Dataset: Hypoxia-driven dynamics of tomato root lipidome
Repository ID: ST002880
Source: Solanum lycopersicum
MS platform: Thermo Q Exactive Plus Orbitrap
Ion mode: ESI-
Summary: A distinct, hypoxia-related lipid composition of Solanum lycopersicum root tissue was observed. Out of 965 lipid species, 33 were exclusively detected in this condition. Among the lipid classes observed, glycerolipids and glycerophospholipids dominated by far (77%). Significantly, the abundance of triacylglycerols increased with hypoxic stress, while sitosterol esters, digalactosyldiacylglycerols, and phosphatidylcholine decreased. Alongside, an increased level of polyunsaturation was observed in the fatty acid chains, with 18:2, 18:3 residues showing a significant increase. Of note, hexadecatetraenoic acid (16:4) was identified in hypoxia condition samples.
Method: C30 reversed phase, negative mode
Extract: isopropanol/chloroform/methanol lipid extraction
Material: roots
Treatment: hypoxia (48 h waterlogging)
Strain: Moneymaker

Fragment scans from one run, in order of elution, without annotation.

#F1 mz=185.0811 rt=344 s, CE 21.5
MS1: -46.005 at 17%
S, >20% | 140.899,141.091,156.894,185.081
M, 5-20% | 99.924,123.080,125.096,139.888,166.190,167.070

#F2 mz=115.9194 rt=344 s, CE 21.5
S, >20% | 115.919
M, 5-20% | 99.924
W, <5% | 70.902

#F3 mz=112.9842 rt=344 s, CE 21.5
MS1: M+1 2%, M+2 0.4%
S, >20% | 68.994
M, 5-20% | 112.984

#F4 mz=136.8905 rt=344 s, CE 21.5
S, >20% | 136.891
M, 5-20% | 93.033
W, <5% | 53.003

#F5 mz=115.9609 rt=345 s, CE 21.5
S, >20% | 99.924

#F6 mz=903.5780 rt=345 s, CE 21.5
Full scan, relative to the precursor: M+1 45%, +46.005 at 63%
S, >20% | 543.313,903.580
M, 5-20% | 451.286
W, <5% | 71.040,76.002,96.035,135.133,211.076,489.280,508.564

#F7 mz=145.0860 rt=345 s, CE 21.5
S, >20% | 100.932,115.919
M, 5-20% | 99.924,101.932,116.920
W, <5% | 71.056,83.049,116.927

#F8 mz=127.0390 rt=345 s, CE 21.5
S, >20% | 72.061,83.049,127.039

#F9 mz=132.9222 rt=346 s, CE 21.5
S, >20% | 115.919,132.922
M, 5-20% | 100.932
W, <5% | 116.920

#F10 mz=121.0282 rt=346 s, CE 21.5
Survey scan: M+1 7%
S, >20% | 121.028
M, 5-20% | 69.778,69.783
W, <5% | 50.749,56.512,58.421,67.645,78.815,91.206

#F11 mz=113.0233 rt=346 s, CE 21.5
S, >20% | 68.994

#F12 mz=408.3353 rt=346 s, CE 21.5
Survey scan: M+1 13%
S, >20% | 53.965,89.060,89.081,112.984,130.047,146.921,213.167,228.875,303.964

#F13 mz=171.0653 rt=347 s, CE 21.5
S, >20% | 127.075,127.111,171.065
M, 5-20% | 82.979,109.064,125.096,151.070,153.091

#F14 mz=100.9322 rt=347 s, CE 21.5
S, >20% | 99.924,100.925,100.932
W, <5% | 100.963

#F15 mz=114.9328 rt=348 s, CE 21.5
S, >20% | 99.924,114.933
M, 5-20% | 68.994,97.930
W, <5% | 70.879,70.883

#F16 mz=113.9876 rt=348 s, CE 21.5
S, >20% | 68.994,69.998,97.930
M, 5-20% | 113.988

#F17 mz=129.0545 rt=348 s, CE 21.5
S, >20% | 85.028,99.924,129.054
M, 5-20% | 59.908,127.139

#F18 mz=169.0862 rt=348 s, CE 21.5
S, >20% | 125.096,169.086
M, 5-20% | 71.049,97.064,125.060
W, <5% | 100.877,122.951

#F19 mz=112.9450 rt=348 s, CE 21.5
S, >20% | 68.994

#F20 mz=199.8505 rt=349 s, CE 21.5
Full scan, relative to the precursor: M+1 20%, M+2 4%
S, >20% | 199.850
M, 5-20% | 99.924
W, <5% | 156.893

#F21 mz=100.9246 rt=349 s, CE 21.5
S, >20% | 100.925
W, <5% | 83.929

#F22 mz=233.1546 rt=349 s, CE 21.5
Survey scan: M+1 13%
S, >20% | 233.154
W, <5% | 57.056,83.048,129.018,188.942

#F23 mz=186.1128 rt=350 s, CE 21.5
S, >20% | 125.096,186.113
M, 5-20% | 99.924,142.897,158.892
W, <5% | 115.919,163.852

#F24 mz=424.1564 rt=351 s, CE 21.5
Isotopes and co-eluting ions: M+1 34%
S, >20% | 99.924,115.919,144.922,379.158
M, 5-20% | 53.042,86.029,100.932,109.019,179.075,422.266

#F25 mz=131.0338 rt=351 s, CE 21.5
S, >20% | 99.924,113.925
M, 5-20% | 85.064,87.044,98.938,131.034
W, <5% | 88.050

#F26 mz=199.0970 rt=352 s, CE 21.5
S, >20% | 96.925,97.930,99.924,110.942,137.096,152.915,155.107,156.893,199.096
M, 5-20% | 118.158,127.111,154.895,176.229

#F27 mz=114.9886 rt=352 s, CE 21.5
S, >20% | 99.924
M, 5-20% | 68.994,97.930

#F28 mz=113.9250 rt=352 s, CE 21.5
S, >20% | 113.925
M, 5-20% | 68.994,69.998,97.930
W, <5% | 76.103,89.934

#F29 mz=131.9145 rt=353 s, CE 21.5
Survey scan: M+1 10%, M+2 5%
S, >20% | 115.919
M, 5-20% | 99.924,100.932
W, <5% | 70.370

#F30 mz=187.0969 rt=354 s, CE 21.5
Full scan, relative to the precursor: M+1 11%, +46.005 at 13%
S, >20% | 125.096,187.097
M, 5-20% | 113.925,142.897,143.898,158.892,159.893
W, <5% | 63.917,98.938,99.924,115.919,116.927,126.100,169.087

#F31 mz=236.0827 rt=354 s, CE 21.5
S, >20% | 70.078,103.919,174.009,176.025,178.040
M, 5-20% | 88.026,91.930,107.925,145.929,186.001,231.105,236.084

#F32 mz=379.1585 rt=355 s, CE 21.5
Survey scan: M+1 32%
S, >20% | 379.158
M, 5-20% | 70.039,70.043,116.927
W, <5% | 99.924,375.126

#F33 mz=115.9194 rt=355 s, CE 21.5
S, >20% | 115.919
M, 5-20% | 99.924
W, <5% | 70.900,70.904

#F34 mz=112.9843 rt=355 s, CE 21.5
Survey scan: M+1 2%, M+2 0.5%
S, >20% | 68.994
M, 5-20% | 112.984

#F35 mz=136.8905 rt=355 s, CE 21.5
S, >20% | 136.891
M, 5-20% | 93.033

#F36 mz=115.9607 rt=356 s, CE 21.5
S, >20% | 99.924

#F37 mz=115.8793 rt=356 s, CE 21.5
S, >20% | 99.924
W, <5% | 115.879

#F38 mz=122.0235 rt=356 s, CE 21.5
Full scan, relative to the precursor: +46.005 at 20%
S, >20% | 94.028,122.023
M, 5-20% | 65.037,75.089,102.040

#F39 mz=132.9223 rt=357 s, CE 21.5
S, >20% | 115.919
M, 5-20% | 100.932,116.920,132.922

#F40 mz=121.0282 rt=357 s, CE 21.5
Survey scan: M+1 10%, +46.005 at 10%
S, >20% | 121.028
W, <5% | 91.108,94.029

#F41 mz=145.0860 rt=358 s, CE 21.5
S, >20% | 100.932,115.919
M, 5-20% | 99.924,101.932,116.919
W, <5% | 116.927

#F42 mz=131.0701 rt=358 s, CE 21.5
S, >20% | 99.924,113.925
M, 5-20% | 85.064,87.044,98.937,131.070

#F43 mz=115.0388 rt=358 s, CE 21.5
S, >20% | 99.924
M, 5-20% | 68.994,97.930

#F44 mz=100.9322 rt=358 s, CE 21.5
S, >20% | 100.932
W, <5% | 69.980,69.984

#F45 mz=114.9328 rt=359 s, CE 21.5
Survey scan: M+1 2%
S, >20% | 99.924,114.933
M, 5-20% | 68.994,70.882,97.930

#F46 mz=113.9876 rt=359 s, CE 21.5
S, >20% | 68.994,69.998,97.930
M, 5-20% | 113.988
W, <5% | 53.007,62.063,93.019

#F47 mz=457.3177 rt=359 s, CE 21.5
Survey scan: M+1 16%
S, >20% | 70.956,83.049,201.077,255.233,457.317
M, 5-20% | 70.960,113.024,127.039,145.049,158.975,191.856,219.087

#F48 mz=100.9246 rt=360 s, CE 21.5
S, >20% | 99.924,100.925,100.932
W, <5% | 100.901,100.967

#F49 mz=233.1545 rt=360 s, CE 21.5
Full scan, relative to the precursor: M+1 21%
S, >20% | 233.154
W, <5% | 83.049,175.813,188.942,206.792

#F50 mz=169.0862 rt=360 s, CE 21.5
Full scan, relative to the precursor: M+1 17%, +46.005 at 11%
S, >20% | 125.096,169.086
M, 5-20% | 71.049,125.059
W, <5% | 134.893

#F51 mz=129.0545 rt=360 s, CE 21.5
S, >20% | 51.999,58.972,84.938,85.028,99.924,101.023,129.055
